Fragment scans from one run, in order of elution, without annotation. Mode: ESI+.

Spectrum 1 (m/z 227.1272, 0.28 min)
{"peaks": [[164.992, 999], [163.994, 693], [110.960, 514], [128.970, 473], [146.980, 451], [192.987, 451], [145.983, 385], [127.973, 356], [220.982, 352], [219.985, 310], [159.050, 308], [109.963, 278], [156.967, 261], [191.990, 238]]}

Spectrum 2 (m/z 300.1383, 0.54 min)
{"peaks": [[125.005, 999], [117.048, 704], [160.054, 440], [153.037, 144], [110.097, 117], [85.076, 107], [124.075, 104], [170.063, 93], [81.033, 88], [138.091, 80], [126.009, 74], [95.048, 73], [110.061, 73], [127.001, 53]]}

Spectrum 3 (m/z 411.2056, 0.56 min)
{"peaks": [[145.043, 999], [210.106, 652], [125.005, 413], [120.080, 270], [135.091, 264], [284.142, 247], [124.076, 242], [239.086, 239], [138.091, 191], [304.147, 160], [331.129, 144], [113.071, 141], [264.124, 137], [166.086, 127]]}

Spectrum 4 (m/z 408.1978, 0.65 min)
{"peaks": [[166.086, 999], [120.080, 768], [212.091, 605], [145.043, 590], [144.065, 551], [182.077, 530], [248.096, 492], [210.107, 385], [141.102, 378], [325.122, 337], [187.107, 325], [373.145, 280], [125.005, 260], [116.071, 235]]}

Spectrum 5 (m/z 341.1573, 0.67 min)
{"peaks": [[236.103, 999], [282.109, 880], [218.092, 664], [192.076, 624], [181.061, 541], [220.108, 453], [264.098, 407], [135.055, 372], [341.157, 354], [182.078, 313], [153.065, 271], [238.082, 270], [163.050, 232], [240.109, 225]]}

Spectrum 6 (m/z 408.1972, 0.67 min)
{"peaks": [[166.085, 999], [248.095, 963], [212.091, 956], [144.065, 745], [182.078, 740], [325.123, 579], [324.156, 555], [373.142, 488], [141.102, 487], [145.043, 442], [164.071, 436], [187.107, 344], [96.045, 327], [200.091, 310]]}

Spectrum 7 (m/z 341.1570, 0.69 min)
{"peaks": [[236.103, 999], [282.108, 688], [218.092, 539], [220.108, 505], [192.076, 469], [181.061, 447], [264.097, 399], [341.157, 372], [153.066, 330], [135.055, 260], [238.081, 218], [163.050, 191], [220.071, 180], [240.108, 173]]}

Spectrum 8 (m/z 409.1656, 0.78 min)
{"peaks": [[248.095, 999], [373.143, 614], [325.123, 562], [166.085, 544], [200.092, 531], [212.090, 472], [182.063, 357], [144.065, 273], [164.070, 264], [116.070, 241], [307.130, 219], [230.084, 189], [187.108, 188], [324.156, 188]]}

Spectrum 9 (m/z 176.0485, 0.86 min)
{"peaks": [[102.037, 999], [156.012, 181], [104.049, 104], [135.092, 100], [77.039, 80], [118.066, 72], [106.063, 67], [105.068, 64], [91.054, 56], [111.984, 56], [104.033, 55]]}

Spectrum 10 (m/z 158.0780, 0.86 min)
{"peaks": [[94.041, 999], [131.063, 539], [97.075, 126], [126.012, 106], [97.010, 99], [95.045, 91], [81.034, 73], [100.022, 72], [66.047, 60], [125.006, 51], [90.038, 49], [88.021, 45], [133.059, 45], [65.039, 41]]}

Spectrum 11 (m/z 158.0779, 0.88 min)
{"peaks": [[94.041, 999], [131.064, 687], [126.013, 122], [97.076, 117], [97.010, 107], [95.045, 93], [125.006, 87], [81.033, 73], [66.046, 63], [100.021, 56], [88.021, 46], [90.037, 42], [133.059, 41], [65.039, 36]]}

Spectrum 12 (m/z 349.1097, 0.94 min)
{"peaks": [[223.089, 999], [164.017, 308], [224.092, 123], [132.045, 75], [192.047, 75], [125.005, 73], [135.999, 69], [166.016, 61], [135.092, 56], [163.087, 53], [164.053, 49], [222.079, 43], [195.094, 42], [207.059, 41]]}

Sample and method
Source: Homo sapiens
Acquired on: maXis
Preparation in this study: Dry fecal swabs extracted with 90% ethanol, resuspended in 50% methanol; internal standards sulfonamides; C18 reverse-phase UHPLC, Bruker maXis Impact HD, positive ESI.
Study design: Untargeted LC-MS/MS of human fecal swab extracts to test swab collection and wash extraction for a feeding study. Samples are fecal swabs, run with extraction blanks and standard mixes.
Material: feces (swab extract)
Extract: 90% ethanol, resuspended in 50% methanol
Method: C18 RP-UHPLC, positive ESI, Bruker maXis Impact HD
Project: feeding study
Keywords: human, fecal, swab wash test
Repository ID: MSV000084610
